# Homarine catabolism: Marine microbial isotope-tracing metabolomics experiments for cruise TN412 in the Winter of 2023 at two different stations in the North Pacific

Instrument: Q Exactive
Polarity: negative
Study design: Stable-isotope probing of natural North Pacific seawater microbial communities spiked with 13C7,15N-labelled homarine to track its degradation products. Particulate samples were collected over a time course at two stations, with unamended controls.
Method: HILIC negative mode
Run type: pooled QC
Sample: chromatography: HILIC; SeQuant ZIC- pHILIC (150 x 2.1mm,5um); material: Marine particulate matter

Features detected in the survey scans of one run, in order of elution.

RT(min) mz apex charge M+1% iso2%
1.89 209.118 5.0e4 - - -
1.89 185.027 4.8e4 - - -
1.89 238.128 4.0e4 - - -
1.92 242.176 2.5e5 1 13 -
1.92 137.060 4.2e4 - - -
1.92 201.113 3.6e4 - - -
1.94 171.102 1.9e5 - - -
1.94 145.086 1.1e5 - - -
1.95 135.044 6.9e4 - - -
1.95 181.086 6.5e4 - - -
1.97 213.963 1.0e5 - - -
1.97 112.984 9.5e4 - - -
1.97 173.118 6.0e4 - - -
1.97 250.036 4.2e4 - - -
1.98 123.055 2.1e5 - - -
1.98 124.050 1.4e5 - - -
1.98 76.987 1.1e5 - - -
1.98 164.082 4.2e4 - - -
1.98 180.925 4.1e4 - - -
2.00 61.017 2.0e5 - - -
2.00 227.092 1.2e5 - - -
2.00 98.035 5.3e4 - - -
2.00 401.871 4.4e4 - - -
2.03 179.034 5.6e4 - - -
2.03 117.020 5.3e4 - - -
2.03 169.086 3.8e4 - - -
2.05 300.182 1.2e5 1 22 -
2.06 224.985 1.8e5 - - -
2.06 158.071 4.8e4 - - -
2.08 229.156 7.1e4 - - -
2.09 199.007 1.2e5 - - -
2.09 179.038 9.2e4 - - -
2.09 125.060 5.6e4 - - -
2.09 146.024 5.2e4 - - -
2.09 228.160 4.0e4 - - -
2.11 137.023 1.3e5 - - -
2.11 93.008 1.2e5 - - -
2.11 144.056 1.1e5 - - -
2.11 135.067 1.0e5 - - -
2.11 119.024 8.5e4 - - -
2.11 162.078 8.5e4 - - -
2.11 160.051 6.7e4 - - -
2.11 200.094 6.3e4 - - -
2.11 156.056 6.1e4 - - -
2.11 135.030 5.6e4 - - -
2.11 164.082 5.6e4 - - -
2.11 160.062 5.4e4 - - -
2.11 115.029 4.9e4 - - -
2.11 183.067 4.6e4 - - -
2.12 120.056 4.2e5 - - -
2.12 116.927 3.6e5 - - -
2.12 105.045 3.6e5 - - -
2.12 145.051 3.3e5 - - -
2.12 131.035 2.9e5 - - -
2.12 118.040 2.9e5 - - -
2.12 133.051 2.8e5 - - -
2.12 130.040 2.7e5 - - -
2.12 148.051 2.6e5 - - -
2.12 136.051 2.5e5 - - -
2.12 163.062 2.2e5 - - -
2.12 134.035 2.1e5 - - -
2.12 122.035 1.8e5 - - -
2.12 124.051 1.7e5 - - -
2.12 157.051 1.7e5 - - -
2.12 90.009 1.5e5 - - -
2.12 186.078 1.4e5 - - -
2.12 96.056 1.3e5 - - -
2.12 162.066 1.2e5 - - -
2.12 193.108 1.1e5 - - -
2.12 177.078 1.1e5 - - -
2.12 146.071 1.1e5 - - -
2.12 116.024 9.9e4 - - -
2.12 105.055 9.7e4 - - -
2.12 119.060 9.5e4 - - -
2.12 189.078 8.9e4 - - -
2.12 134.071 8.8e4 - - -
2.12 149.046 8.3e4 - - -
2.12 190.073 8.3e4 - - -
2.12 180.033 8.0e4 - - -
2.12 89.013 8.0e4 - - -
2.12 161.082 7.7e4 - - -
2.12 133.040 7.6e4 - - -
2.12 146.035 6.8e4 - - -
2.12 216.089 6.3e4 - - -
2.12 184.062 6.3e4 - - -
2.12 161.046 6.1e4 - - -
2.12 158.046 5.8e4 - - -
2.12 174.078 5.7e4 - - -
2.12 225.089 5.1e4 - - -
2.12 139.050 4.8e4 - - -
2.12 204.089 4.3e4 - - -
2.12 210.078 4.3e4 - - -
2.12 138.030 4.2e4 - - -
2.12 191.093 4.1e4 - - -
2.12 188.057 3.9e4 - - -
2.14 149.060 4.1e5 1 8 -
2.14 61.017 4.0e5 - - -
2.14 138.019 9.7e4 - - -
2.14 129.055 7.2e4 - - -
2.14 142.040 4.5e4 - - -
2.15 154.086 8.0e4 - - -
2.15 377.983 5.1e4 - - -
2.15 375.130 3.7e4 - - -
2.17 367.213 9.4e4 - - -
2.17 61.027 6.6e4 - - -
2.18 287.129 4.9e4 - - -
2.18 215.093 3.9e4 - - -
2.18 337.906 3.7e4 - - -
2.20 111.055 1.8e5 - - -
2.20 283.119 1.1e5 - - -
2.20 198.078 8.9e4 - - -
2.20 305.124 8.2e4 - - -
2.20 123.067 6.4e4 - - -
2.20 202.073 6.2e4 - - -
2.20 173.046 5.2e4 - - -
2.20 174.066 4.6e4 - - -
2.20 300.980 4.3e4 - - -
2.22 80.011 4.1e5 - - -
2.22 134.894 3.8e4 - - -
2.23 92.020 3.5e5 - - -
2.23 93.000 1.8e5 - - -
2.23 213.043 1.2e5 - - -
2.23 114.935 6.6e4 - - -
2.23 192.033 6.1e4 - - -
2.23 164.035 4.5e4 - - -
2.25 131.070 2.3e5 - - -
2.25 98.955 1.6e5 - - -
2.25 104.024 6.6e4 - - -
2.25 225.161 6.1e4 - - -
2.25 124.039 3.9e4 - - -
2.26 121.051 4.0e5 - - -
2.26 68.013 3.7e5 - - -
2.26 66.008 3.6e5 - - -
2.26 82.029 3.2e5 - - -
2.26 110.035 2.2e5 - - -
2.26 171.067 2.1e5 - - -
2.26 150.066 2.1e5 - - -
2.26 122.035 2.1e5 - - -
2.26 65.997 2.0e5 - - -
2.26 159.067 1.7e5 - - -
2.26 107.024 1.7e5 - - -
2.26 183.102 1.7e5 - - -
2.26 147.067 1.6e5 - - -
2.26 108.019 1.6e5 - - -
2.26 67.029 1.5e5 - - -
2.26 138.066 1.4e5 - - -
2.26 175.062 1.4e5 - - -
2.26 173.082 1.3e5 - - -
2.26 97.040 1.2e5 - - -
2.26 69.008 1.2e5 - - -
2.26 108.056 1.1e5 - - -
2.26 172.062 1.0e5 - - -
2.26 121.040 1.0e5 - - -
2.26 94.040 7.3e4 - - -
2.26 84.019 7.2e4 - - -
2.26 135.055 7.0e4 - - -
2.26 165.077 6.4e4 - - -
2.26 148.062 6.2e4 - - -
2.26 84.044 5.5e4 - - -
2.26 79.029 5.4e4 - - -
2.26 127.050 5.4e4 - - -
2.26 113.034 5.4e4 - - -
2.26 72.008 4.7e4 - - -
2.26 212.235 4.7e4 - - -
2.26 379.116 4.6e4 - - -
2.26 155.035 4.5e4 - - -
2.26 241.072 4.4e4 - - -
2.26 110.024 4.4e4 - - -
2.26 228.089 4.1e4 - - -
2.26 151.062 3.8e4 - - -
2.28 61.017 4.1e5 - - -
2.28 155.070 1.8e5 - - -
2.28 245.103 1.6e5 - - -
2.28 173.118 1.5e5 - - -
2.28 157.086 1.3e5 - - -
2.28 139.006 8.0e4 - - -
2.28 293.151 6.9e4 - - -
2.28 71.013 5.2e4 - - -
2.28 169.050 5.0e4 - - -
2.28 188.093 3.8e4 - - -
2.29 215.118 1.5e5 - - -
2.29 199.105 1.3e5 - - -
2.29 201.124 1.2e5 - - -
2.29 431.244 1.2e5 - - -
2.29 199.061 1.1e5 - - -
2.29 169.086 1.0e5 - - -
2.29 143.070 9.9e4 - - -
2.29 187.061 9.7e4 - - -
2.29 235.109 8.8e4 - - -
2.29 115.039 7.9e4 - - -
2.29 185.082 7.0e4 - - -
2.29 207.102 6.9e4 - - -
2.29 141.055 6.6e4 - - -
2.29 122.071 5.9e4 - - -
2.29 201.077 5.6e4 - - -
2.29 78.918 3.9e4 - - -
2.29 127.075 3.7e4 - - -
2.31 233.103 1.7e5 - - -
2.31 208.110 1.3e5 - - -
2.31 61.036 8.3e4 - - -
